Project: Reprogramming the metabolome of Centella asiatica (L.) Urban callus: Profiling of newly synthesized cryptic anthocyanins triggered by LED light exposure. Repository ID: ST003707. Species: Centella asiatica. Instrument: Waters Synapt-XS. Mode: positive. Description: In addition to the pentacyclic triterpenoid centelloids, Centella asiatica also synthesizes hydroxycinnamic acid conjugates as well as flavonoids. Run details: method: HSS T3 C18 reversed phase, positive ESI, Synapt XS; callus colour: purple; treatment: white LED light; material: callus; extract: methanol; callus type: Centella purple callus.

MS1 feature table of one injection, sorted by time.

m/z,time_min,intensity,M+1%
183.141,15.69,5.2e2,-
301.098,15.69,2.6e2,-
297.268,15.70,2.5e2,-
734.543,15.70,2.0e2,-
710.544,15.70,4.2e2,-
229.162,15.71,4.4e2,-
217.124,15.71,3.0e2,-
600.552,15.71,2.7e2,-
217.127,15.72,3.2e2,-
360.276,15.72,2.2e2,-
425.253,15.73,4.1e2,28
403.271,15.74,4.2e2,-
705.593,15.74,2.1e2,-
733.548,15.74,5.1e2,-
573.542,15.74,2.1e2,-
158.166,15.74,2.6e2,-
230.161,15.75,3.8e2,-
355.319,15.75,2.2e2,-
340.315,15.75,2.9e2,37
728.594,15.76,4.6e2,-
311.335,15.76,2.8e2,-
712.570,15.76,2.8e2,-
280.123,15.77,5.3e2,-
709.531,15.77,5.3e2,-
733.520,15.77,3.2e2,-
337.301,15.77,2.4e2,-
704.587,15.77,4.8e2,-
174.142,15.77,4.3e2,-
601.575,15.77,4.3e2,-
231.145,15.77,2.1e2,-
687.559,15.78,5.5e2,55
600.560,15.78,5.3e2,-
712.559,15.78,2.7e2,-
705.573,15.78,2.2e2,-
704.602,15.78,3.8e2,-
688.550,15.79,2.3e2,-
704.583,15.80,6.7e2,39
687.559,15.80,6.4e2,-
170.111,15.80,4.3e2,-
688.575,15.80,3.2e2,-
